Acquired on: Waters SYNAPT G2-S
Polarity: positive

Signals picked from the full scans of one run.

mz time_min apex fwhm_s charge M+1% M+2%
217.8883 4.12 2.1e2 33 - - -
104.9545 4.12 1.8e2 84 - - -
115.9405 4.12 1.6e2 31 - - -
241.0682 4.17 1.3e3 20 - - -
197.9119 4.17 7.1e2 112 - - -
381.0801 4.17 4.1e2 36 - - -
357.8456 4.17 3.2e2 36 - - -
237.1117 4.17 2.7e2 53 - - -
251.8988 4.17 2.7e2 40 - - -
140.9621 4.17 2.1e2 53 - - -
303.8839 4.17 1.4e2 53 - - -
552.1821 4.25 1.5e3 20 - - -
553.1791 4.25 1.0e3 15 - - -
527.2008 4.25 5.5e2 15 - - -
287.9173 4.25 3.1e2 68 - - -
133.0641 4.25 2.6e2 124 - - -
296.9050 4.25 2.4e2 56 - - -
104.0095 4.25 1.8e2 64 - - -
477.1417 4.31 7.4e2 28 - - -
361.2198 4.31 7.0e2 33 - - -
281.0537 4.31 6.0e2 15 - - -
189.0886 4.31 4.0e2 23 - - -
309.1665 4.31 3.1e2 41 - - -
449.2352 4.31 2.8e2 23 - - -
271.1537 4.31 2.1e2 28 - - -
247.0281 4.37 1.7e3 15 - - -
277.1027 4.37 1.6e3 28 - - -
474.1553 4.37 1.0e3 15 - - -
157.0851 4.37 8.9e2 28 - - -
195.1209 4.37 2.2e2 84 - - -
165.9219 4.37 2.1e2 28 - - -
128.9511 4.37 1.9e2 56 - - -
140.0686 4.45 3.7e3 40 - - -
125.0964 4.45 3.4e3 12 - - -
255.0576 4.45 3.3e3 12 - - -
413.2658 4.45 2.4e3 425 - - -
171.1017 4.45 2.2e3 20 - - -
141.9716 4.45 1.6e3 15 - - -
475.1460 4.45 1.5e3 23 - - -
326.9829 4.45 1.2e3 15 - - -
196.0385 4.45 1.2e3 15 - - -
414.2686 4.45 1.1e3 53 - - -
338.0112 4.45 9.9e2 15 - - -
127.9923 4.45 8.6e2 15 - - -
475.1552 4.45 8.5e2 41 - - -
113.9768 4.45 8.0e2 23 - - -
361.0267 4.45 7.1e2 15 - - -
107.0863 4.45 6.6e2 25 - - -
196.0059 4.45 4.5e2 20 - - -
229.0166 4.45 3.3e2 25 - - -
119.0901 4.45 2.4e2 35 - - -
153.9921 4.45 2.2e2 15 - - -
168.9265 4.45 2.1e2 59 - - -
653.3331 4.45 2.0e2 40 - - -
142.9668 4.50 1.2e3 161 - - -
195.0999 4.50 6.2e2 41 - - -
479.2817 4.50 5.6e2 40 - - -
213.0442 4.50 3.1e2 25 - - -
110.9610 4.50 2.7e2 40 - - -
285.8848 4.50 2.3e2 33 - - -
100.5105 4.50 2.3e2 180 - - -
149.9534 4.50 2.0e2 48 - - -
100.9320 4.50 1.8e2 76 - - -
178.1231 4.50 1.8e2 28 - - -
169.9137 4.50 1.6e2 40 - - -
271.0858 4.58 1.9e3 25 - - -
138.9876 4.58 6.7e2 44 - - -
289.0581 4.58 5.4e2 28 - - -
245.1167 4.58 3.8e2 44 - - -
197.1159 4.58 3.7e2 36 - - -
217.8611 4.58 3.5e2 64 - - -
136.9315 4.58 3.1e2 72 - - -
219.9274 4.58 2.8e2 40 - - -
124.9768 4.58 2.6e2 40 - - -
179.1068 4.58 2.2e2 79 - - -
110.9761 4.58 2.1e2 71 - - -
265.1413 4.58 1.9e2 36 - - -
228.8854 4.58 1.9e2 16 - - -
237.1094 4.64 9.1e2 36 - - -
209.9437 4.64 7.7e2 36 - - -
270.9083 4.64 7.6e2 96 - - -
135.9924 4.64 6.3e2 81 - - -
138.9641 4.64 5.5e2 56 - - -
192.9297 4.64 4.0e2 56 - - -
230.8910 4.64 2.6e2 137 - - -
329.8453 4.64 2.0e2 53 - - -
303.8846 4.64 1.7e2 31 - - -
191.9322 4.72 6.3e2 160 - - -
246.8929 4.72 3.9e2 28 - - -
381.0751 4.72 2.0e2 23 - - -
238.9366 4.72 1.4e2 25 - - -
236.9389 4.78 2.4e3 245 - - -
149.9070 4.78 8.7e2 92 - - -
214.9174 4.78 4.8e2 20 - - -
103.9563 4.78 4.3e2 36 - - -
262.8558 4.78 3.8e2 23 - - -
199.9437 4.78 2.6e2 28 - - -
247.1313 4.78 2.6e2 36 - - -
176.9313 4.78 1.2e2 41 - - -
192.9489 4.84 1.8e3 249 - - -
307.8610 4.84 6.9e2 92 - - -
188.9384 4.84 6.4e2 92 - - -
273.8902 4.84 3.7e2 48 - - -
192.9208 4.84 3.7e2 61 - - -
375.1977 4.84 3.6e2 60 - - -
133.0642 4.84 3.3e2 20 - - -
201.0743 4.84 2.8e2 120 - - -
193.9476 4.84 2.5e2 68 - - -
335.8626 4.84 1.8e2 33 - - -
189.9439 4.84 1.7e2 20 - - -
225.1081 4.84 1.5e2 48 - - -
130.9668 4.91 2.5e3 241 - - -
290.8585 4.91 1.7e3 100 - - -
114.9714 4.91 1.5e3 221 - - -
227.8844 4.91 9.1e2 117 - - -
405.2456 4.91 6.5e2 40 1 20 -
247.8917 4.91 5.4e2 79 - - -
161.0971 4.91 5.1e2 20 - - -
255.8793 4.91 4.9e2 12 - - -
241.8846 4.91 4.2e2 156 - - -
282.2201 4.91 3.7e2 48 - - -
159.9603 4.91 3.7e2 48 - - -
287.9212 4.91 3.5e2 31 - - -
194.9306 4.91 3.2e2 51 - - -
177.1274 4.91 3.2e2 40 - - -
144.9921 4.91 3.0e2 31 - - -
258.8870 4.91 2.4e2 56 - - -
135.0447 4.91 2.2e2 76 - - -
183.9156 4.91 2.2e2 25 - - -
158.1185 4.91 1.9e2 36 - - -
273.8570 4.91 1.8e2 61 - - -
159.1177 4.91 1.4e2 20 - - -
131.9737 4.91 1.3e2 33 - - -
208.1315 4.91 1.2e2 28 - - -
218.9284 4.97 3.1e3 244 1 17 -
150.9148 4.97 7.0e2 100 - - -
209.9414 4.97 6.2e2 40 - - -
156.9660 4.97 2.9e2 23 - - -
149.9268 4.97 2.8e2 28 - - -
236.1669 4.97 2.6e2 52 - - -
414.2627 4.97 2.6e2 21 - - -
411.7607 4.97 2.5e2 63 - - -
181.9330 5.05 1.5e3 237 - - -
279.8646 5.05 7.7e2 165 - - -
131.9508 5.05 7.4e2 107 - - -
179.9905 5.05 4.5e2 52 - - -
262.8586 5.05 3.5e2 112 - - -
243.8990 5.05 3.1e2 61 - - -
137.9649 5.05 3.0e2 68 - - -
308.8703 5.05 2.6e2 59 - - -
248.9056 5.05 2.3e2 31 - - -
193.9360 5.05 2.3e2 40 - - -
214.9242 5.05 2.2e2 20 - - -
493.2950 5.05 1.9e2 31 - - -
119.9579 5.05 1.7e2 41 - - -
348.8842 5.05 1.6e2 31 - - -
167.1058 5.05 9.8e1 36 - - -
167.9175 5.11 2.6e3 249 - - -
286.9213 5.11 1.4e3 96 - - -
133.9123 5.11 4.7e2 69 - - -
288.9223 5.11 4.5e2 59 - - -
250.9545 5.11 4.3e2 72 - - -
206.9487 5.11 2.7e2 64 - - -
537.3242 5.11 2.6e2 40 - - -
145.1043 5.11 1.8e2 33 - - -
182.9626 5.11 1.8e2 51 - - -
104.0087 5.11 1.5e2 48 - - -
233.1152 5.19 2.2e3 15 - - -
250.9337 5.19 8.9e2 15 - - -
179.9176 5.19 8.3e2 244 - - -
222.9593 5.19 6.5e2 96 - - -
266.9151 5.19 5.1e2 92 - - -
234.9441 5.19 4.3e2 56 - - -
185.9280 5.19 4.2e2 160 - - -
310.9372 5.19 3.8e2 171 - - -
177.9009 5.19 3.7e2 53 - - -
226.9521 5.19 2.6e2 36 - - -
221.1623 5.19 2.5e2 112 - - -
523.3060 5.19 2.5e2 56 - - -
178.9090 5.19 2.5e2 52 - - -
116.9770 5.19 2.3e2 20 - - -
210.9449 5.19 2.0e2 41 - - -
135.9456 5.19 2.0e2 69 - - -
165.9920 5.19 1.8e2 28 - - -
389.8135 5.19 1.5e2 40 - - -
318.8540 5.19 1.4e2 35 - - -
245.8947 5.24 3.5e3 249 - - -
251.9107 5.24 3.6e2 36 - - -
263.9037 5.24 3.4e2 40 - - -
219.8988 5.24 2.8e2 52 - - -
127.9768 5.24 2.8e2 72 - - -
109.9695 5.24 2.7e2 152 - - -
131.9652 5.24 2.3e2 68 - - -
285.8840 5.24 2.1e2 15 - - -
221.1133 5.24 1.9e2 40 - - -
334.8227 5.24 1.5e2 31 - - -
151.9226 5.30 2.7e3 249 - - -
209.9285 5.30 1.6e3 56 1 21 -
223.9074 5.30 7.5e2 107 - - -
197.9160 5.30 6.2e2 76 - - -
